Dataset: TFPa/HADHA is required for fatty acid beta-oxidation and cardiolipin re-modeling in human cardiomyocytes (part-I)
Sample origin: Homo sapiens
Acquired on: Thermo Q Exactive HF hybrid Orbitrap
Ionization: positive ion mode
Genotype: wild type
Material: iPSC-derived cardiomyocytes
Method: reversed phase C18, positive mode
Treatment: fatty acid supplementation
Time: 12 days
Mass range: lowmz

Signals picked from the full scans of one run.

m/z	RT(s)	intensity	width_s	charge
1036.926	635	3.5e5	4	1
980.855	635	3.4e5	11	1
973.761	635	2.2e5	5	1
218.084	635	2.2e5	9	-
751.562	635	1.5e5	9	-
208.891	635	1.5e5	11	-
465.377	635	1.3e5	7	-
206.894	635	2.0e5	6	-
691.418	636	2.7e5	6	-
279.136	636	1.4e5	3	-
258.818	636	1.3e5	6	-
429.240	636	2.2e5	5	-
580.296	636	1.5e5	7	-
317.115	637	5.3e5	17	-
210.084	637	2.8e5	5	-
342.168	637	2.1e5	2	-
537.395	637	1.7e5	3	-
201.058	637	1.6e5	2	-
164.920	637	1.4e5	16	-
198.862	637	1.3e5	4	-
983.803	638	3.6e5	7	1
279.174	638	3.4e5	12	-
213.160	638	2.8e5	2	-
239.225	638	2.5e5	6	-
256.821	638	2.4e5	6	-
277.910	638	1.5e5	5	-
353.252	638	2.5e5	19	-
750.558	638	2.3e5	10	-
254.824	638	2.1e5	5	-
318.118	638	1.4e5	4	-
579.293	639	3.6e5	6	-
663.454	639	1.9e5	3	-
212.197	639	1.3e5	6	-
692.421	639	1.3e5	3	-
135.084	639	4.9e5	6	-
303.147	639	2.4e5	5	-
149.016	639	2.2e5	11	-
214.954	639	3.5e5	5	-
908.808	639	2.7e5	5	1
217.966	639	1.5e5	4	-
144.175	640	8.7e5	163	-
213.231	640	2.9e5	4	-
1011.915	640	2.8e5	5	-
913.762	640	1.5e5	4	-
857.782	640	1.4e5	3	1
934.781	640	1.3e5	3	-
213.160	640	5.2e5	3	-
882.794	640	4.2e5	3	1
997.899	640	4.1e5	5	1
888.749	640	1.9e5	2	-
861.731	640	1.5e5	3	1
214.105	641	4.9e5	7	-
149.030	641	2.2e5	7	-
845.698	642	1.5e5	3	-
153.139	642	2.4e5	3	-
887.746	642	2.3e5	4	-
894.849	642	1.3e6	4	1
978.848	642	1.0e6	9	1
906.847	642	7.2e5	4	1
908.860	642	6.6e5	4	1
212.693	642	5.5e5	4	-
577.519	642	5.1e5	3	1
871.715	642	4.8e5	5	-
1004.863	642	4.5e5	5	1
872.718	642	4.4e5	2	1
913.699	642	3.7e5	4	1
933.867	642	3.7e5	5	-
212.943	642	3.4e5	4	-
892.831	642	3.3e5	4	1
212.699	642	3.1e5	3	-
206.189	642	2.0e5	2	-
212.950	642	1.7e5	4	-
961.899	643	1.2e6	5	-
551.503	643	4.3e5	4	1
304.212	643	3.2e5	2	-
214.109	643	2.7e5	19	-
219.454	643	2.1e5	5	-
670.641	643	1.7e5	4	-
941.718	643	2.2e5	2	1
135.084	644	6.2e5	9	-
219.196	644	5.9e5	5	-
932.863	644	5.3e5	6	-
897.731	644	4.5e5	6	-
219.447	644	3.4e5	5	-
918.846	644	3.2e5	5	1
219.203	644	3.0e5	5	-
668.634	645	1.1e6	4	1
898.733	645	4.5e5	5	-
962.902	645	3.8e5	6	-
939.716	645	3.5e5	6	1
988.918	645	2.4e5	7	-
959.884	645	2.4e5	3	-
603.535	645	2.2e5	3	-
217.969	645	2.3e5	9	-
214.034	645	2.1e5	2	-
210.314	645	2.0e5	30	-
673.590	645	2.2e5	4	-
225.707	645	1.5e5	5	-
986.911	646	1.0e6	6	1
910.824	646	2.9e5	3	1
